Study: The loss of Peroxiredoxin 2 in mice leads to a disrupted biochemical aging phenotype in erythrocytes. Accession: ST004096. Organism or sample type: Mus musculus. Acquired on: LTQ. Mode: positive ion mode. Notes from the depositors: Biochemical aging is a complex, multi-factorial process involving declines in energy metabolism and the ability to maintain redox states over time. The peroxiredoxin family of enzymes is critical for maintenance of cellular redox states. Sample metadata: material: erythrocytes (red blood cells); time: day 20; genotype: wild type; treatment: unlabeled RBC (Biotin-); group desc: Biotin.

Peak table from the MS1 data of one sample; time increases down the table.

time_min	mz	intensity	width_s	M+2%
2.08	410.6	1.6e4	4	-
2.08	207.1	1.4e4	21	-
2.11	228.9	7.0e4	2	-
2.11	230.0	2.0e4	3	-
2.11	228.1	1.3e4	6	-
2.13	412.3	1.2e4	6	-
2.14	279.9	8.5e4	4	-
2.14	279.0	3.3e4	44	-
2.14	410.1	1.7e4	11	-
2.15	329.2	1.1e4	8	-
2.17	146.1	6.6e4	2	-
2.17	145.1	2.2e4	42	-
2.17	259.9	1.6e4	13	-
2.19	300.2	3.4e4	2	-
2.19	258.1	1.0e4	4	-
2.21	232.1	3.7e4	3	-
2.21	323.2	2.2e4	9	-
2.21	318.2	1.8e4	2	-
2.22	603.5	2.9e4	3	-
2.22	837.6	2.5e4	2	-
2.22	340.8	2.1e4	2	-
2.22	517.9	1.6e4	2	-
2.22	312.1	1.5e4	2	-
2.22	354.1	1.4e4	3	-
2.22	518.9	1.2e4	2	14
2.23	343.9	1.2e4	3	-
2.23	314.1	1.2e4	2	-
2.23	367.2	1.1e4	3	-
2.25	205.1	6.2e4	2	-
2.25	255.3	2.0e4	5	-
2.25	117.1	1.8e4	10	-
2.25	408.9	1.1e4	8	-
2.26	256.1	6.3e4	3	-
2.26	261.1	1.8e4	3	-
2.27	316.2	7.3e4	2	-
2.27	275.1	6.0e4	3	-
2.27	253.1	2.2e4	3	-
2.27	239.2	1.9e4	9	-
2.27	284.1	2.9e4	2	-
2.27	289.1	1.3e4	2	-
2.28	164.0	4.7e4	44	-
2.28	409.9	1.5e4	5	-
2.30	244.1	2.7e4	2	-
2.30	162.1	1.9e4	23	-
2.30	148.2	3.0e4	44	-
2.30	245.1	3.0e4	4	-
2.31	323.6	1.3e4	5	-
2.32	144.2	1.2e4	22	-
2.33	300.3	7.3e4	2	-
2.33	121.1	5.1e4	21	-
2.33	445.1	2.3e4	2	-
2.33	329.3	1.3e4	4	-
2.34	246.1	1.8e4	3	-
2.35	233.2	1.7e4	6	-
2.35	237.1	1.1e4	11	-
2.36	411.6	3.8e4	6	-
2.37	394.5	7.4e4	8	-
2.37	445.1	2.6e4	3	-
2.39	259.9	1.6e4	11	-
2.40	410.9	2.9e4	6	-
2.40	224.0	2.9e4	11	-
2.40	163.1	2.9e4	66	-
2.41	172.2	3.0e4	20	-
2.41	177.0	2.4e4	22	-
2.41	154.2	1.1e4	17	-
2.41	533.1	1.1e4	2	-
2.43	410.3	1.9e4	9	-
2.43	408.9	1.4e4	6	-
2.44	143.1	2.2e4	24	-
2.45	445.1	2.1e4	2	-
2.46	468.0	4.6e4	4	15
2.46	222.0	1.1e4	22	-
2.46	468.1	3.5e4	4	20
2.48	411.2	3.4e4	4	-
2.49	261.1	2.2e4	3	-
2.49	226.2	1.2e4	17	-
2.49	242.1	1.1e4	22	-
2.49	300.2	4.8e4	2	-
2.49	178.1	2.2e4	23	-
2.49	299.4	1.7e4	2	-
2.49	259.1	1.3e4	9	-
2.50	206.1	5.2e4	3	-
2.50	200.1	3.1e4	22	-
2.50	319.2	3.0e4	2	-
2.50	184.1	2.5e4	22	-
2.51	278.2	1.3e4	7	-
2.51	328.1	3.4e4	2	-
2.51	329.3	1.8e4	3	-
2.53	363.2	1.2e4	2	-
2.53	810.9	1.1e4	5	-
2.54	411.6	3.0e4	5	-
2.54	474.2	1.9e4	2	15
2.54	262.1	1.2e4	6	-
2.54	441.9	1.4e4	5	-
2.57	199.0	7.4e4	51	-
2.57	227.2	4.4e4	3	-
2.57	219.1	3.5e4	2	-
2.57	284.1	3.3e4	3	-
2.57	228.2	2.7e4	4	-
2.57	258.0	2.1e4	2	-
